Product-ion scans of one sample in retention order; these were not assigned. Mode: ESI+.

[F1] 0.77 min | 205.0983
peak,Peak m/z,Int.
1,146.0581,103
2,159.0924,40
3,170.0592,30
4,188.0720,999
5,189.0742,110
6,205.0965,380

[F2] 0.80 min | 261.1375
peak,Peak m/z,Int.
1,102.0530,378
2,132.1066,846
3,137.1315,531
4,172.0705,567
5,197.1286,594
6,198.1143,423
7,216.1189,720
8,225.1245,639
9,242.1511,657
10,243.1297,999
11,243.2321,504
12,244.1203,576
13,252.0335,270

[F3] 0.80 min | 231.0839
peak,Peak m/z,Int.
1,86.0954,69
2,118.0957,16
3,167.0728,46
4,178.9704,70
5,184.1208,61
6,207.0170,77
7,214.0877,92
8,229.2288,57
9,231.0863,999

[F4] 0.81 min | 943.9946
peak,Peak m/z,Int.
1,119.0937,21
2,344.9478,54
3,371.0439,43
4,387.2751,81
5,416.9060,54
6,423.2842,21
7,546.6144,68
8,569.1141,35
9,675.1941,36
10,677.9781,101
11,744.0007,47
12,771.1839,38
13,771.2194,36
14,843.2536,60
15,863.2345,93
16,873.8425,33
17,902.0272,23
18,943.9982,999

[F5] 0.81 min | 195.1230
peak,Peak m/z,Int.
1,123.1133,182
2,135.0474,162
3,151.1031,219
4,177.1124,133
5,195.1203,999

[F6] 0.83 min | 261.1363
peak,Peak m/z,Int.
1,132.0998,46
2,167.0545,42
3,171.1113,45
4,182.0809,46
5,198.1147,67
6,225.1479,56
7,243.1342,108
8,243.2250,24
9,245.1503,27
10,261.1335,999

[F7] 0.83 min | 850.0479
peak,Peak m/z,Int.
1,228.9124,47
2,299.9313,47
3,319.9355,52
4,337.9565,30
5,346.9808,32
6,451.9694,44
7,472.9535,38
8,542.2626,30
9,563.9454,30
10,636.9781,46
11,675.9651,91
12,676.9817,44
13,808.0040,999
14,808.9987,165
15,850.0497,410

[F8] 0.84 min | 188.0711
peak,Peak m/z,Int.
1,118.9464,23
2,132.1094,39
3,134.0572,92
4,142.0856,111
5,143.0699,80
6,143.1235,81
7,146.0572,84
8,147.0616,76
9,159.9625,27
10,163.9427,111
11,170.0613,48
12,181.9472,108
13,188.0683,999

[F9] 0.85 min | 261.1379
peak,Peak m/z,Int.
1,86.0981,48
2,102.0488,46
3,121.1019,41
4,126.0870,26
5,131.0765,59
6,132.1000,58
7,183.1327,30
8,197.1328,100
9,198.1092,76
10,202.1694,30
11,209.1504,32
12,211.9874,61
13,216.1291,35
14,242.1548,31
15,243.1334,155
16,244.1217,46
17,244.1460,38
18,261.1348,999

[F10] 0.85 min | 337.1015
peak,Peak m/z,Int.
1,113.1359,95
2,120.0823,88
3,128.0367,103
4,219.1183,61
5,248.1545,95
6,251.1064,68
7,253.2949,56
8,275.1747,59
9,298.8924,19
10,313.1559,53
11,314.1516,64
12,329.1988,68
13,335.2317,151
14,337.1037,999

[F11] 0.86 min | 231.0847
peak,Peak m/z,Int.
1,97.0677,111
2,112.0779,38
3,172.9882,36
4,176.9642,109
5,184.1160,191
6,185.1692,96
7,197.0835,139
8,229.1571,96
9,231.0858,999

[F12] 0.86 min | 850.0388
peak,Peak m/z,Int.
1,245.9364,50
2,248.9189,58
3,291.9548,37
4,317.9369,45
5,319.9354,46
6,320.9186,87
7,335.1006,37
8,344.9585,53
9,347.1861,38
10,386.9582,37
11,388.9893,53
12,471.9657,40
13,543.9575,87
14,563.9852,46
15,675.9716,189
16,808.0117,999
17,809.0212,167
18,850.0513,234

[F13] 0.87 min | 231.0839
peak,Peak m/z,Int.
1,86.0934,167
2,116.0678,236
3,195.0661,154
4,213.1223,106
5,231.0819,999

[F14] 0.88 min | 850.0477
peak,Peak m/z,Int.
1,236.9577,38
2,299.9208,50
3,317.9446,49
4,322.9849,37
5,368.9862,39
6,429.9533,50
7,432.9300,44
8,433.9452,37
9,451.9498,37
10,543.9692,74
11,583.9775,42
12,655.9713,64
13,675.9843,107
14,676.9819,57
15,807.9971,999
16,809.0042,109
17,809.0537,57
18,850.0537,430

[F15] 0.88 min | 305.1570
peak,Peak m/z,Int.
1,108.0753,94
2,138.0666,71
3,159.0927,71
4,165.0912,49
5,175.0723,145
6,184.1160,59
7,185.1309,63
8,207.0652,78
9,259.2508,68
10,270.7078,22
11,286.2162,52
12,287.1244,68
13,298.8745,65
14,303.0916,80
15,305.1582,999

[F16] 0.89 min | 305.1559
peak,Peak m/z,Int.
1,109.1050,170
2,123.0404,96
3,147.0743,210
4,152.0795,101
5,167.0737,125
6,175.0687,116
7,185.1311,119
8,193.0552,118
9,215.1114,89
10,242.9949,81
11,245.0706,105
12,245.1311,81
13,266.2150,89
14,271.1077,90
15,283.0955,109
16,288.1597,81
17,303.2238,92
18,305.1546,999

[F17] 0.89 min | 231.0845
peak,Peak m/z,Int.
1,109.1040,130
2,183.1151,138
3,229.2131,91
4,231.0839,999

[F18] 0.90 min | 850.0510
peak,Peak m/z,Int.
1,201.0456,40
2,236.9606,49
3,248.9176,41
4,278.9815,41
5,451.9544,53
6,461.9906,44
7,523.9358,54
8,561.9820,43
9,563.9694,135
10,635.9642,87
11,655.9987,56
12,675.9836,106
13,676.0172,110
14,676.9932,41
15,808.0001,999
16,809.0143,172
17,810.0416,52
18,850.0399,318

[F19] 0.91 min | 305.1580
peak,Peak m/z,Int.
1,95.0792,83
2,137.0611,106
3,169.0127,63
4,175.0706,69
5,176.1052,85
6,185.1355,73
7,187.0006,35
8,219.1281,74
9,242.1471,122
10,259.1166,86
11,261.1578,63
12,262.1583,45
13,269.2407,21
14,285.2300,61
15,286.1343,45
16,288.1671,33
17,303.2170,95
18,305.1577,999

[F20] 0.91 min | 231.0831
peak,Peak m/z,Int.
1,171.0989,80
2,183.1053,67
3,184.1064,90
4,203.1715,55
5,213.0488,40
6,229.2108,43
7,231.0842,999

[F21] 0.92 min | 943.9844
peak,Peak m/z,Int.
1,249.0528,96
2,256.8124,28
3,320.0816,40
4,493.8670,20
5,557.1230,62
6,577.1052,45
7,590.7823,45
8,674.5649,42
9,906.1230,73
10,943.9904,999

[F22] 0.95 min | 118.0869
peak,Peak m/z,Int.
1,117.0733,184
2,118.0852,999

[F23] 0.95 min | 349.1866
peak,Peak m/z,Int.
1,135.0757,222
2,169.0446,233
3,185.0798,222
4,187.0838,185
5,217.0841,240
6,289.1787,203
7,329.1822,167
8,330.1881,174
9,333.0787,211
10,347.1821,160
11,349.1850,999

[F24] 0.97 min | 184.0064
peak,Peak m/z,Int.
1,95.0847,226
2,97.1079,348
3,97.9692,857
4,118.9412,316
5,125.1085,587
6,131.9740,922
7,141.9614,793
8,155.0715,735
9,159.9678,683
10,165.0491,245
11,170.0600,999
12,184.0071,819

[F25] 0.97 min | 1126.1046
peak,Peak m/z,Int.
1,188.0691,351
2,189.0737,68
3,205.0966,999
4,206.1005,124
5,922.0052,238
6,923.0004,49
7,961.9640,32

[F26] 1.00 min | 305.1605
peak,Peak m/z,Int.
1,132.0973,69
2,158.8988,61
3,159.1176,100
4,159.1866,51
5,163.1259,58
6,173.1285,51
7,184.1263,75
8,210.0613,72
9,225.1096,95
10,251.2071,69
11,257.2579,41
12,261.9370,50
13,273.1100,72
14,305.1577,999

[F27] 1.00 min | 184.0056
peak,Peak m/z,Int.
1,97.9664,608
2,119.9404,253
3,134.0133,377
4,136.9567,285
5,141.9552,198
6,159.9702,548
7,165.0880,198
8,177.9771,244
9,180.0200,304
10,184.0035,999

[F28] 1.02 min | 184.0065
peak,Peak m/z,Int.
1,97.9668,187
2,99.0472,274
3,113.9599,265
4,123.0833,164
5,127.0343,33
6,131.0858,250
7,141.9633,211
8,159.9654,538
9,162.0135,172
10,170.0518,184
11,184.0039,999

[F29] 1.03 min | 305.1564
peak,Peak m/z,Int.
1,107.0387,119
2,139.1073,183
3,175.0715,121
4,222.1548,26
5,231.0742,84
6,263.0911,106
7,275.9723,62
8,289.0226,101
9,305.1568,999

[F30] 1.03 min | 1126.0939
peak,Peak m/z,Int.
1,188.0742,389
2,189.0790,151
3,205.0969,999
4,206.1016,169
5,512.0203,31
6,922.0099,255
7,923.0252,75

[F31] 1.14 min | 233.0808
peak,Peak m/z,Int.
1,119.0875,140
2,187.0927,178
3,198.9445,42
4,209.9507,115
5,214.1620,143
6,233.0801,999

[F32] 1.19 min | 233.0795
peak,Peak m/z,Int.
1,134.0833,151
2,215.1216,135
3,233.0757,999

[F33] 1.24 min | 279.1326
peak,Peak m/z,Int.
1,116.0708,999
2,136.0780,474
3,166.0806,319
4,167.0885,314
5,189.0434,283
6,203.1803,350
7,218.1488,247
8,226.2200,242
9,236.9166,216
10,239.1196,252
11,243.1461,232
12,275.0786,247

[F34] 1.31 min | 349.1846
peak,Peak m/z,Int.
1,149.1536,46
2,185.0806,98
3,230.1220,59
4,258.1241,149
5,259.2425,98
6,289.2076,93
7,291.1439,95
8,303.1764,134
9,345.2300,72
10,347.2127,108
11,349.1891,999

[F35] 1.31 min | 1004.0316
peak,Peak m/z,Int.
1,210.0870,141
2,227.0760,32
3,249.0548,149
4,500.2781,107
5,566.2344,131
6,649.1174,82
7,672.7626,72
8,872.0243,129
9,910.1311,79
10,922.0084,136
11,924.0250,69
12,943.9924,999
13,944.0641,221
14,945.0061,335
15,946.0251,104
16,955.9719,134
17,1000.8932,74
18,1002.2479,131

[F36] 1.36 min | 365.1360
peak,Peak m/z,Int.
1,159.0973,113
2,188.0712,120
3,189.0440,76
4,195.1290,148
5,205.0847,41
6,205.1107,163
7,262.0315,128
8,297.1661,102
9,302.7113,118
10,324.9840,59
11,343.1790,81
12,363.1783,96
13,363.2579,87
14,365.1394,999

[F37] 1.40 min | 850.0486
peak,Peak m/z,Int.
1,175.9872,88
2,221.9536,66
3,227.9203,76
4,234.9672,52
5,236.9525,91
6,248.9178,61
7,271.9263,52
8,313.0288,62
9,359.9439,50
10,441.9908,52
11,543.9862,66
12,563.9612,89
13,656.2784,71
14,675.9804,105
15,695.9740,72
16,807.9977,999
17,808.9928,148
18,850.0419,311

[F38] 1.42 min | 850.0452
peak,Peak m/z,Int.
1,236.9517,52
2,244.9278,38
3,245.9364,50
4,247.9231,37
5,299.9279,52
6,319.9322,51
7,428.9609,39
8,440.0020,37
9,535.0826,35
10,543.9592,35
11,627.9710,36
12,636.9574,35
13,675.9762,100
14,694.0026,36
15,807.9993,999
16,808.9926,167
17,810.0125,62
18,850.0421,363

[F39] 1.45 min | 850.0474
peak,Peak m/z,Int.
1,229.9251,37
2,299.9218,37
3,319.9344,62
4,339.9451,42
5,359.9435,35
6,368.9931,38
7,376.9468,38
8,543.9599,52
9,563.9722,45
10,648.8248,34
11,675.9898,175
12,676.9973,44
13,694.0096,53
14,695.0420,49
15,695.9846,34
16,807.9994,999
17,809.0040,120
18,850.0541,329

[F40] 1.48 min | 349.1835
peak,Peak m/z,Int.
1,171.0715,99
2,185.0869,95
3,187.0356,152
4,205.0697,70
5,234.1037,61
6,251.0957,97
7,259.9977,52
8,301.0765,89
9,325.1865,94
10,327.1683,221
11,347.2560,65
12,349.1848,999

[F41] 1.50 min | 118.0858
peak,Peak m/z,Int.
1,99.9455,305
2,118.0858,999

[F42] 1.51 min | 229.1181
peak,Peak m/z,Int.
1,81.9613,93
2,84.0426,166
3,96.0879,89
4,118.0833,350
5,145.9280,70
6,156.1111,50
7,183.1151,372
8,184.1107,86
9,185.9474,61
10,188.0951,21
11,204.9656,89
12,207.0547,43
13,211.1109,67
14,229.1156,999

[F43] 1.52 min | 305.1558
peak,Peak m/z,Int.
1,89.0621,867
2,129.0887,818
3,137.0673,999
4,184.9948,602
5,205.0987,277
6,219.1000,686
7,263.0745,373
8,271.1427,554
9,283.1676,494
10,302.7234,337
11,303.0844,397
12,303.1871,638

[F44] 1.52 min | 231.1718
peak,Peak m/z,Int.
1,86.0988,249
2,118.0855,170
3,119.0813,245
4,183.1210,217
5,231.1729,999

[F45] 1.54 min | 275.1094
peak,Peak m/z,Int.
1,89.0589,727
2,96.0853,888
3,107.0687,283
4,205.0909,515
5,257.2449,999

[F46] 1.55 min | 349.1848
peak,Peak m/z,Int.
1,131.0610,50
2,154.0635,72
3,185.0781,147
4,249.0543,74
5,259.1254,74
6,268.9397,84
7,317.0440,63
8,327.1581,71
9,333.1504,83
10,347.2114,74
11,349.1840,999

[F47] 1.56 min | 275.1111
peak,Peak m/z,Int.
1,123.1176,173
2,174.1080,215
3,241.2395,161
4,248.0784,147
5,251.0699,139
6,256.2286,79
7,275.1094,999

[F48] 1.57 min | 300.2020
peak,Peak m/z,Int.
1,126.1394,242
2,137.1298,172
3,185.0800,232
4,219.0229,242
5,227.1820,141
6,234.1610,259
7,239.2320,269
8,257.2565,420
9,258.2420,188
10,259.0520,50
11,276.2552,175
12,281.2401,242
13,283.1764,999
14,298.1499,178

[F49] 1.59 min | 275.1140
peak,Peak m/z,Int.
1,120.0800,999
2,156.0786,745
3,212.0081,641
4,255.0837,268
5,255.2486,775

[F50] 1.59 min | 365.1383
peak,Peak m/z,Int.
1,85.0280,360
2,99.0413,356
3,114.1360,205
4,115.0755,178
5,232.0108,217
6,292.1982,221
7,297.1068,228
8,303.2289,128
9,306.2478,112
10,339.2075,217
11,341.1871,306
12,342.1732,290
13,345.1219,178
14,363.1588,271
15,365.1403,999

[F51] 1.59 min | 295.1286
peak,Peak m/z,Int.
1,86.0976,163
2,120.0783,999
3,167.0937,790
4,173.0820,139
5,182.0721,434
6,231.1211,480
7,253.1497,620
8,256.2386,294
9,259.1555,310
10,277.1840,465
11,278.1061,403
12,279.2335,318
13,293.0974,387

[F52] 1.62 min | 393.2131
peak,Peak m/z,Int.
1,159.0213,159
2,244.1548,95
3,276.1355,83
4,286.1723,118
5,299.0903,29
6,303.0539,105
7,307.1333,88
8,318.1269,118
9,353.1922,105
10,391.0977,108
11,391.3425,103
12,393.2084,999

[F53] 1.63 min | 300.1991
peak,Peak m/z,Int.
1,171.0419,388
2,183.0993,214
3,197.1119,173
4,211.0891,324
5,227.1617,192
6,239.1472,214
7,239.2363,383
8,240.2434,283
9,253.1481,50
10,257.2446,999
11,258.2660,310
12,266.2592,306
13,273.9531,242
14,283.0365,55
15,283.1752,903
16,300.1974,146

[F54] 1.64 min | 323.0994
peak,Peak m/z,Int.
1,151.1552,302
2,159.0710,157
3,181.0538,161
4,207.0530,180
5,211.0261,241
6,217.1043,210
7,246.1164,172
8,251.0802,153
9,254.0462,103
10,269.9631,153
11,272.7845,138
12,277.0959,999
13,277.2124,103
14,282.9568,119
15,289.1790,138
16,305.1253,260
17,321.2212,291
18,323.1028,394

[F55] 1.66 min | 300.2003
peak,Peak m/z,Int.
1,191.1463,185
2,221.1005,238
3,238.1889,170
4,239.2421,227
5,245.0280,340
6,254.1542,201
7,257.2514,246
8,258.2449,144
9,263.1664,106
10,271.2693,148
11,273.1235,140
12,275.2604,208
13,276.2656,238
14,283.1716,999
15,298.1555,151

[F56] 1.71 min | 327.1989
peak,Peak m/z,Int.
1,121.0408,733
2,133.0842,999
3,173.0526,400
4,177.1115,577
5,189.1277,477
6,213.1317,133
7,267.2798,466
8,280.1662,711
9,285.2649,378
10,301.0683,589
11,306.0816,378
12,306.1379,544
13,311.1598,666
14,311.2119,555
15,318.0809,444
16,325.1292,589

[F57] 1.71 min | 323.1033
peak,Peak m/z,Int.
1,166.0865,147
2,230.0479,187
3,233.0654,147
4,251.0767,254
5,277.0978,999
6,278.1034,174
7,283.2584,312
8,305.1020,205
9,310.8494,80
10,321.2402,299

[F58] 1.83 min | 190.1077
peak,Peak m/z,Int.
1,144.1021,999
2,190.1072,624

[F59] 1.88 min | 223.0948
peak,Peak m/z,Int.
1,95.0870,133
2,104.0504,116
3,108.0913,74
4,142.9556,52
5,193.0407,96
6,196.1127,92
7,207.1006,52
8,223.0939,999

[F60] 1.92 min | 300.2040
peak,Peak m/z,Int.
1,133.0823,125
2,169.0916,81
3,170.0847,98
4,171.0975,82
5,177.1136,98
6,185.0761,114
7,195.1220,131
8,203.0630,148
9,207.0965,79
10,207.1433,96
11,237.2300,70
12,253.8428,81
13,257.2468,281
14,262.1815,120
15,265.1429,70
16,270.9174,99
17,283.1764,999
18,284.1807,555

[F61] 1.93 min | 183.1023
peak,Peak m/z,Int.
1,113.9627,351
2,131.9727,260
3,155.0626,281
4,159.9683,999
5,163.0303,272
6,164.1495,91
7,165.0558,190
8,166.0899,306

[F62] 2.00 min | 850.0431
peak,Peak m/z,Int.
1,248.9218,107
2,254.9805,67
3,315.9898,44
4,317.9405,45
5,451.9495,38
6,454.9554,41
7,471.9670,42
8,501.0036,40
9,503.9627,38
10,543.9651,39
11,563.9883,48
12,583.9856,37
13,655.9713,68
14,675.9664,73
15,695.9876,46
16,808.0033,999
17,809.0095,107
18,850.0468,374

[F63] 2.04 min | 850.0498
peak,Peak m/z,Int.
1,175.9872,58
2,227.9175,52
3,229.9166,96
4,245.9370,82
5,299.9262,110
6,320.9016,52
7,339.0117,53
8,379.0330,58
9,429.9477,75
10,431.9460,137
11,500.0432,51
12,635.9672,57
13,675.9658,121
14,676.0073,123
15,807.9991,999
16,808.9984,262
17,809.9934,53
18,850.0441,366

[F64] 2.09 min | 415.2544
peak,Peak m/z,Int.
1,133.0921,287
2,153.0516,171
3,171.0965,186
4,177.1093,801
5,203.0970,180
6,218.0790,213
7,221.1341,204
8,222.1408,163
9,235.1035,183
10,243.1154,142
11,273.1492,287
12,283.1707,171
13,327.1969,186
14,349.1732,213
15,386.2017,171
16,387.0516,275
17,401.2296,239
18,415.2484,999

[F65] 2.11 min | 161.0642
peak,Peak m/z,Int.
1,97.0648,134
2,100.9900,221
3,133.0640,289
4,139.0439,54
5,161.0623,999

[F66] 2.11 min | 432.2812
peak,Peak m/z,Int.
1,89.0607,112
2,149.0273,121
3,177.1090,115
4,189.0536,142
5,195.1275,117
6,220.0391,129
7,224.0713,131
8,254.0099,191
9,298.1095,161
10,299.1349,117
11,321.1214,148
12,327.2080,195
13,350.1911,146
14,365.1954,108
15,415.2603,999
16,416.2566,409
17,430.1266,123
18,432.2873,552

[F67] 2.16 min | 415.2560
peak,Peak m/z,Int.
1,89.0623,180
2,130.0471,110
3,133.0841,153
4,134.0892,87
5,151.0368,76
6,175.0961,84
7,177.1131,167
8,221.1391,180
9,266.1620,81
10,309.1918,102
11,327.1974,142
12,349.1857,76
13,367.1061,84
14,371.2277,145
15,373.1811,111
16,397.2459,75
17,413.2696,81
18,415.2576,999

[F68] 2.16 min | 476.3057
peak,Peak m/z,Int.
1,133.0892,269
2,153.0585,144
3,164.1185,121
4,177.1112,129
5,185.0803,192
6,194.0558,129
7,197.0826,204
8,209.0827,213
9,221.1357,115
10,223.0477,127
11,227.0918,407
12,251.0815,254
13,291.1591,134
14,317.1300,144
15,321.1279,123
16,459.2839,663
17,460.2847,150
18,476.3103,999

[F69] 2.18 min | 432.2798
peak,Peak m/z,Int.
1,133.0854,241
2,141.1621,127
3,151.0351,137
4,159.0715,179
5,177.1128,133
6,181.0311,116
7,199.1064,125
8,221.1337,184
9,249.0985,118
10,283.1758,199
11,298.1725,123
12,325.2015,122
13,327.2080,199
14,370.1996,140
15,415.2563,999
16,416.2565,306
17,430.2632,112
18,432.2842,792

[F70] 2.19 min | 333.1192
peak,Peak m/z,Int.
1,137.0601,975
2,138.0724,469
3,141.0978,368
4,147.0392,344
5,149.0559,579
6,155.1029,354
7,156.0842,291
8,167.0419,291
9,167.0739,746
10,188.0691,999
11,195.0283,306
12,241.1020,315
13,254.1630,277
14,255.2352,483
15,303.1364,368
16,311.1778,344
17,315.1260,387
18,315.1579,368

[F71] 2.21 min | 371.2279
peak,Peak m/z,Int.
1,89.0584,37
2,132.0988,35
3,133.0879,306
4,177.1127,265
5,185.0875,58
6,221.1371,37
7,223.0252,48
8,239.1480,76
9,277.1251,36
10,283.1773,73
11,324.1826,49
12,327.2080,117
13,331.2030,39
14,352.1417,45
15,355.0667,40
16,369.1282,115
17,369.2935,56
18,371.2305,999

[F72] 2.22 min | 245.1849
peak,Peak m/z,Int.
1,86.0940,175
2,87.0933,93
3,99.0742,61
4,132.1066,141
5,135.0797,84
6,137.1011,128
7,166.0943,96
8,182.0580,52
9,190.1325,77
10,199.1784,80
11,204.0327,52
12,209.1191,102
13,209.1592,100
14,211.0915,61
15,227.1260,73
16,229.1531,84
17,243.1324,121
18,245.1880,999

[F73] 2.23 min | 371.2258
peak,Peak m/z,Int.
1,89.0590,178
2,95.0479,85
3,110.0722,76
4,133.0873,314
5,143.0735,61
6,166.9930,57
7,177.1093,314
8,178.1193,85
9,196.0308,54
10,221.1373,124
11,239.1535,63
12,265.1642,52
13,283.1766,102
14,327.2010,139
15,337.1997,72
16,369.1805,49
17,369.2896,55
18,371.2228,999

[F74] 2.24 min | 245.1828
peak,Peak m/z,Int.
1,86.0955,373
2,114.0927,157
3,132.0831,157
4,132.0996,137
5,169.1221,114
6,170.9301,41
7,173.1004,171
8,182.0508,118
9,197.1176,114
10,199.1824,230
11,202.0807,150
12,226.1476,112
13,229.1464,146
14,229.2234,139
15,243.1299,75
16,245.1856,999

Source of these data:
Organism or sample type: Homo sapiens
Acquired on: maXis
Preparation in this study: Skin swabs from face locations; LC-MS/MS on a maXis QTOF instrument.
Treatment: Colgate facial cleanser
Material: facial skin swab
Time: day 14, 24 hours after use
Title: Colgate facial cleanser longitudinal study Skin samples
